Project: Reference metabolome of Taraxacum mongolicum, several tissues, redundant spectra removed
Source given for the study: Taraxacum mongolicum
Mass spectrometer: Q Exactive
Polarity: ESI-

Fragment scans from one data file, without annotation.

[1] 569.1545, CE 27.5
M/Z	Rel. Int.
59.0125	320
79.9560	240
96.9589	10000

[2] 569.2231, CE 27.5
M/Z	Rel. Int.
59.0125	2781
71.0125	350
73.0282	790
83.0126	950
93.0333	8838
94.0366	230
96.9588	1180
101.0232	530
137.0234	10000
138.0269	320
167.1063	210
209.1175	210
225.1498	270
227.1283	1560
269.1390	470
287.1496	1020
431.1926	720
569.2219	2220

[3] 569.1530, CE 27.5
M/Z	Rel. Int.
59.0126	540
78.9577	240
79.9561	240
87.0075	230
96.9589	10000
149.0084	200

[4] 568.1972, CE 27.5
M/Z	Rel. Int.
58.0285	1370
74.0235	2791
86.0235	990
87.0551	530
96.9589	1970
99.0552	2209
128.0343	6069
135.0552	620
143.0453	8071
146.0451	840
160.0067	1450
167.0453	530
177.0334	620
179.0456	1880
210.0879	1840
254.0780	3560
272.0888	5049
288.0655	1090
306.0765	10000
307.0798	640
550.1850	700
568.1967	7192

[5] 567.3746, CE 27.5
M/Z	Rel. Int.
59.0125	10000
61.9871	1550
69.9323	890
71.0126	3550
73.0281	980
78.9578	1620
85.0280	1370
87.0077	680
89.0233	860
96.9587	1591
99.0075	530
101.0233	2781
112.9869	1450
113.0233	1560
133.0284	720
135.0441	950
159.0295	500
161.0446	1160
345.3003	840
405.2633	610
507.3519	7231
508.3581	940

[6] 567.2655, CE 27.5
M/Z	Rel. Int.
59.0125	6328
71.0125	2910
72.9918	620
73.0282	1429
83.0125	640
85.0282	1220
87.0073	440
89.0230	860
96.9588	3860
99.0074	590
101.0232	2100
113.0231	910
135.0439	1820
179.0341	830
213.1489	1260
329.1021	430
357.1916	450
375.2019	6880
376.2052	740
507.2442	8901
508.2473	1020
567.2654	10000

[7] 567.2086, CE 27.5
M/Z	Rel. Int.
59.0125	2150
71.0125	520
73.0282	290
83.0125	360
85.0282	240
96.9588	480
101.0232	380
109.0281	260
134.0364	330
135.0441	10000
136.0474	350
153.0184	290
179.0340	7842
180.0374	350
183.1018	400
225.1126	470
243.1232	510
387.1659	740
506.3411	1120
507.3440	440
524.3508	310
567.2072	1300

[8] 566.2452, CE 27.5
M/Z	Rel. Int.
59.0125	670
61.9870	10000
71.0126	220
96.9588	290
506.2600	200
506.3439	220

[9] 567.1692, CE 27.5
M/Z	Rel. Int.
59.0125	7271
71.0125	4541
74.0234	1550
89.0232	4409
96.9588	4519
101.0231	3350
108.0203	3259
109.0284	4290
113.0231	2030
119.0338	2200
125.0238	2440
125.0333	1770
137.0235	2629
153.0184	6230
165.0661	1870
197.0600	2520
225.0508	3630
243.0657	4551
253.0463	10000
271.0567	1960
459.1150	3391
567.1639	4180

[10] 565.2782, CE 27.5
M/Z	Rel. Int.
58.9081	1290
59.0125	10000
61.9870	1810
78.9578	3350
96.9588	2371
137.0963	9668
201.0243	2661
217.0026	3560
254.8557	3269
269.0695	9458
280.9764	1390
295.0869	1801
309.1017	2010
323.1398	1470
427.0570	4260
469.3836	1420
551.2635	1400

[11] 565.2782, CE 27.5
M/Z	Rel. Int.
59.0125	10000
61.9870	2981
78.9577	2910
96.9589	1920
174.9915	1700
217.0022	3989
281.9178	1230
318.6581	1350
321.1021	3069
344.1755	1230

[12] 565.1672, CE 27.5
M/Z	Rel. Int.
59.0125	3630
71.0126	1580
86.0235	930
96.0079	1250
96.9589	7832
113.0344	3921
125.0235	1650
227.0824	950
255.0780	1120
269.0921	1110
271.0724	4250
281.0929	1170
283.0728	1040
283.1082	1420
297.0874	2981
309.0881	2500
311.0671	1160
325.0840	950
327.0980	1689
385.1042	4661
403.1096	4189
565.1674	10000
